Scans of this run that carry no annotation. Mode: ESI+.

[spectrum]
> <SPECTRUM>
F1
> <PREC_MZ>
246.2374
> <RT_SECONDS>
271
#  Peak m/z  Height
1  246.2376  100.0
2  228.2257  28.8
3  106.0840  10.9
4  88.0731  16.7
5  70.0645  3.6

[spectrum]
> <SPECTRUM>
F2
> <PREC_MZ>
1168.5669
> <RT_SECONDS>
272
#  Peak m/z  Height
1  1168.5637  73.9
2  1139.9838  21.2
3  1139.4866  21.6
4  1112.6448  35.1
5  1000.5672  36.4
6  999.5624  73.8
7  901.5007  38.7
8  900.4949  81.2
9  773.4421  23.2
10  772.4402  57.8
11  674.3761  33.5
12  673.3741  100.0
13  655.3284  31.1
14  542.2457  45.6
15  487.3155  26.6
16  357.1695  25.9
17  260.1917  23.7
18  228.1294  60.3

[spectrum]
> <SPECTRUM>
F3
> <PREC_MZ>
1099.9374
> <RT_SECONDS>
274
#  Peak m/z  Height
1  1059.9255  15.0
2  1059.6858  11.5
3  1059.4249  27.1
4  1059.1711  20.9
5  994.4952  11.3
6  703.3885  11.3
7  570.2786  13.4
8  360.1805  11.3
9  326.1617  11.9
10  263.1306  12.0
11  245.1219  16.8
12  217.1283  21.4
13  187.1391  21.9
14  143.1125  12.7
15  136.0717  19.0
16  120.0777  16.2
17  116.0676  100.0
18  86.0950  18.8

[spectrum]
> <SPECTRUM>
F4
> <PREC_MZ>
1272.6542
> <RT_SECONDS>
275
#  Peak m/z  Height
1  1272.6528  100.0
2  1108.5839  18.3
3  1107.5795  35.4
4  995.5018  36.4
5  994.4976  73.0
6  977.4763  19.1
7  896.4355  16.6
8  895.4330  39.7
9  782.3499  10.5
10  780.4105  14.9
11  704.3920  24.9
12  703.3872  60.8
13  667.3274  11.0
14  570.2756  33.6
15  538.3107  23.0
16  425.2309  23.1
17  358.1288  15.0
18  326.1650  16.2

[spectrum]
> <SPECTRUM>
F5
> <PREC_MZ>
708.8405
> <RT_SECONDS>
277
#  Peak m/z  Height
1  522.2438  20.3
2  440.2057  23.0
3  425.2347  25.6
4  375.1833  23.9
5  358.1302  53.5
6  357.1687  33.0
7  326.1636  84.8
8  276.1284  47.8
9  258.1038  23.4
10  244.0875  78.6
11  241.0756  21.1
12  229.1127  100.0
13  216.0915  26.8
14  183.1445  19.3
15  183.1089  24.7
16  129.0988  23.2
17  120.0785  82.9
18  118.0832  22.2

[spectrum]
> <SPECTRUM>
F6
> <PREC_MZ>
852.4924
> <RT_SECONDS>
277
#  Peak m/z  Height
1  852.4941  100.0
2  850.7814  0.6
3  850.4750  2.0
4  136.0733  1.3
5  129.0997  0.7
6  116.0691  1.4

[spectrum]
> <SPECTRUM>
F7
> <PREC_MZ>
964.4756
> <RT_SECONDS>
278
#  Peak m/z  Height
1  461.3038  4.1
2  326.1118  13.7
3  325.1064  95.8
4  289.0861  12.9
5  282.2464  10.5
6  281.2419  50.7
7  264.2349  4.8
8  263.2311  25.6
9  245.2227  7.7
10  197.1498  4.2
11  164.0604  6.8
12  163.0564  100.0
13  146.0494  6.2
14  145.0462  91.3
15  127.0365  16.6
16  85.0264  12.1

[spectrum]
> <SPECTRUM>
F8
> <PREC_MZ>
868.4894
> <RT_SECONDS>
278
#  Peak m/z  Height
1  868.4888  100.0
2  866.4775  1.9
3  865.4525  0.6
4  147.0619  0.6
5  145.0454  0.7
6  136.0723  1.0
7  129.0981  1.4
8  129.0514  0.7
9  86.0945  0.5

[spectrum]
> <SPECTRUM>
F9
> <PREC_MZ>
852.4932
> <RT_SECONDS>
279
#  Peak m/z  Height
1  852.4950  100.0
2  850.4683  2.4
3  217.1277  0.7
4  120.0787  0.5
5  116.0669  1.1
6  70.0641  0.5

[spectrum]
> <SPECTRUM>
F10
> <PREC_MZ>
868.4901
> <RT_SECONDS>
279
#  Peak m/z  Height
1  868.4885  100.0
2  866.4649  1.5
3  129.0972  0.5
4  86.0939  1.1

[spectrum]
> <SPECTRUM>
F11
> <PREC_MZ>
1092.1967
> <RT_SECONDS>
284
#  Peak m/z  Height
1  1092.1942  56.9
2  1087.9418  6.6
3  1064.1803  5.8
4  1063.9281  7.9
5  1063.6808  10.0
6  1063.4314  7.7
7  1059.4305  6.6
8  237.1189  8.7
9  229.1492  41.8
10  215.1332  6.8
11  187.1393  19.2
12  159.0739  6.1
13  143.1151  10.2
14  136.0726  23.6
15  120.0769  15.1
16  117.0719  6.1
17  116.0676  100.0
18  86.0948  19.4

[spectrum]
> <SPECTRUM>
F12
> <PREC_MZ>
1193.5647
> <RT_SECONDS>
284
#  Peak m/z  Height
1  1193.5631  72.5
2  914.5480  21.0
3  756.3787  23.9
4  687.4290  25.7
5  655.3279  54.1
6  638.3037  20.4
7  627.3329  17.2
8  556.2650  24.7
9  543.2475  22.7
10  542.2443  100.0
11  514.2556  19.5
12  471.2147  28.1
13  443.1816  25.9
14  428.2075  18.1
15  426.1567  23.3
16  357.1694  55.5
17  315.1241  33.8
18  228.1296  91.6

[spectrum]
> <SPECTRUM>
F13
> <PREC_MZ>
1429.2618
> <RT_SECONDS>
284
#  Peak m/z  Height
1  1429.2667  100.0
2  1423.5963  5.8
3  1423.2587  8.6
4  1422.9293  9.0
5  1391.9080  6.2
6  1391.5841  9.3
7  1391.2390  13.7
8  1390.9141  19.0
9  1390.5820  20.8
10  1390.2371  18.6
11  1389.8990  9.6
12  1353.2278  7.0
13  1352.8851  11.0
14  229.1505  40.5
15  187.1406  7.5
16  136.0737  6.3
17  116.0678  37.7
18  86.0945  13.8

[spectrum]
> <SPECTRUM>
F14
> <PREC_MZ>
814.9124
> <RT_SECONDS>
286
#  Peak m/z  Height
1  570.2766  53.0
2  522.2455  33.6
3  456.2358  24.7
4  425.2317  28.0
5  405.1694  37.9
6  375.1807  60.7
7  358.1294  38.4
8  357.1702  60.6
9  326.1634  32.3
10  276.1291  74.8
11  258.1033  52.4
12  247.1237  38.2
13  244.0883  33.4
14  229.1140  100.0
15  213.1548  30.2
16  185.1616  28.0
17  183.1080  29.4
18  120.0780  87.7

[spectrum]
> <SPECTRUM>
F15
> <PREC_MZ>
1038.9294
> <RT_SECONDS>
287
#  Peak m/z  Height
1  1038.9307  30.4
2  423.1952  5.8
3  362.2331  7.0
4  306.1375  23.5
5  288.1270  11.0
6  265.1112  5.9
7  237.1172  26.9
8  234.1389  13.1
9  229.1490  25.0
10  205.0930  34.0
11  187.1391  11.4
12  178.1013  11.0
13  177.0983  100.0
14  136.0724  15.7
15  129.0986  7.3
16  120.0774  60.0
17  116.0677  60.6
18  86.0945  11.7

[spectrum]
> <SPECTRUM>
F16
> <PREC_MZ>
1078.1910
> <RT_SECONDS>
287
#  Peak m/z  Height
1  1078.1912  100.0
2  1073.6880  6.5
3  1073.4366  5.9
4  1049.9246  7.9
5  1049.6764  10.9
6  1049.4269  11.5
7  1049.1763  13.1
8  1048.9248  9.9
9  1048.6765  5.4
10  237.1185  7.3
11  229.1500  31.5
12  187.1397  14.4
13  143.1150  6.4
14  136.0719  18.2
15  120.0777  13.6
16  117.0712  6.1
17  116.0678  86.5
18  86.0946  18.5

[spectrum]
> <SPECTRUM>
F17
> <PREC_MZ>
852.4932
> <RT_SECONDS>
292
#  Peak m/z  Height
1  852.4935  100.0
2  850.4772  2.1
3  527.2659  0.7
4  522.2511  0.7
5  375.1801  0.8
6  358.1265  0.7
7  357.1676  1.3
8  276.1277  1.1
9  258.1031  0.8
10  247.1225  0.5
11  229.1142  0.9
12  120.0775  0.6
13  116.0666  0.5

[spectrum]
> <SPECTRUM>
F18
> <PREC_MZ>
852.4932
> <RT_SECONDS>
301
#  Peak m/z  Height
1  852.4946  100.0
2  850.4689  1.9
3  136.0713  0.8
4  120.0769  0.7

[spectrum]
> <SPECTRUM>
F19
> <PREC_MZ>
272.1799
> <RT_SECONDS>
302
#  Peak m/z  Height
1  255.1522  5.5
2  196.1391  10.2
3  195.1340  100.0
4  193.1545  5.6
5  191.1384  12.7
6  177.1238  5.9
7  175.1436  7.3
8  167.1392  21.1
9  153.0883  7.6
10  151.1443  22.1
11  149.1314  18.0
12  139.0721  29.5
13  137.0922  12.3
14  135.0786  9.8
15  123.1135  5.4
16  111.0760  5.8
17  109.0980  20.8
18  95.0825  6.7

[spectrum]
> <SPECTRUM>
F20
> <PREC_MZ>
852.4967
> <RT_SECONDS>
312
#  Peak m/z  Height
1  852.4966  100.0
2  850.4740  3.5

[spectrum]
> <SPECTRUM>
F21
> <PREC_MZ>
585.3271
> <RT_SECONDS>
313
#  Peak m/z  Height
1  585.3276  23.5
2  558.0071  4.3
3  372.2138  6.5
4  371.2086  16.6
5  324.2126  8.0
6  242.1335  6.7
7  217.1185  5.9
8  216.1189  100.0
9  202.1034  12.8
10  159.0619  12.9
11  123.1127  19.0
12  102.0872  4.6
13  84.0807  7.2

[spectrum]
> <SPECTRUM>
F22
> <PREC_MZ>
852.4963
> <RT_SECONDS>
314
#  Peak m/z  Height
1  852.4929  100.0
2  850.4880  3.8
3  850.4425  1.5

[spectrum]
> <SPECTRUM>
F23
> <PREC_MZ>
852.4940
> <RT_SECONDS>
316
#  Peak m/z  Height
1  852.4940  100.0
2  850.4751  3.5
3  136.0741  1.2
4  129.0990  1.4

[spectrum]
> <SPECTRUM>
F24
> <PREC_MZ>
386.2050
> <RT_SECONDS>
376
#  Peak m/z  Height
1  369.1771  15.3
2  314.1199  15.1
3  313.1149  100.0
4  258.0568  5.3
5  257.0530  19.7
6  227.0407  11.4
7  175.0140  14.4
8  83.0493  20.8

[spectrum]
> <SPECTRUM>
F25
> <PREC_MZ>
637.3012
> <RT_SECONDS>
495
#  Peak m/z  Height
1  637.3016  31.8
2  583.2397  5.1
3  582.2414  36.9
4  581.2391  100.0
5  526.1796  8.5
6  525.1763  34.5
7  469.1145  5.4
8  394.0884  5.1
9  393.0840  32.2
10  337.0207  28.0
11  239.0453  4.2
12  147.1156  4.9

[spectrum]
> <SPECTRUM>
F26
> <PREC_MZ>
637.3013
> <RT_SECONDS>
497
#  Peak m/z  Height
1  637.3005  34.5
2  583.2450  6.3
3  582.2424  36.9
4  581.2389  100.0
5  526.1793  10.6
6  525.1770  35.3
7  469.1129  6.5
8  394.0884  8.4
9  393.0845  45.6
10  338.0250  4.9
11  337.0211  38.0
12  239.0456  4.2
13  147.1161  10.5

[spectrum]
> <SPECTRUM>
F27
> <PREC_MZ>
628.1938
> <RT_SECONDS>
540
#  Peak m/z  Height
1  429.0844  10.8
2  372.1004  9.8
3  371.0995  29.1
4  360.0282  10.7
5  359.0282  19.3
6  357.0659  24.0
7  356.0706  40.6
8  355.0676  100.0
9  341.0147  9.4
10  300.0603  15.3
11  299.0598  54.5
12  286.0120  8.8
13  285.0064  37.6
14  281.0495  13.3
15  266.9988  11.2
16  225.0421  22.7
17  224.0626  12.9
18  223.0620  58.2

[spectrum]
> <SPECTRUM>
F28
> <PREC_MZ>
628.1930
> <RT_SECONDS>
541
#  Peak m/z  Height
1  429.0860  9.3
2  371.0994  20.5
3  359.0277  28.1
4  357.0656  19.2
5  356.0686  32.0
6  355.0682  100.0
7  301.0573  13.3
8  300.0604  13.6
9  299.0599  55.0
10  286.0092  9.3
11  285.0079  36.6
12  281.0507  15.3
13  266.9986  9.3
14  225.0417  30.8
15  224.0630  12.5
16  223.0625  63.2
17  149.0429  8.5
18  73.0472  7.6

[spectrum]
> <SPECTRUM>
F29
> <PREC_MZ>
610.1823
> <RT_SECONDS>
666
#  Peak m/z  Height
1  418.9954  16.1
2  415.0354  12.8
3  400.9835  13.1
4  357.0674  17.1
5  356.0686  44.3
6  355.0695  100.0
7  344.9737  8.7
8  300.0592  12.4
9  299.0617  43.7
10  286.0075  8.1
11  285.0086  36.9
12  281.0499  13.9
13  266.9983  12.7
14  240.0940  10.6
15  239.0936  43.7
16  221.0814  22.1
17  167.0533  19.3
18  149.0445  13.7

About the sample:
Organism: Solanum tuberosum
MS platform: maXis
Preparation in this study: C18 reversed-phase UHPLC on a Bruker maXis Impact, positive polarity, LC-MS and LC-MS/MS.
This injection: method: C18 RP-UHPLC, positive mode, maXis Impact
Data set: Food potato 2018
Tags: Food, potato
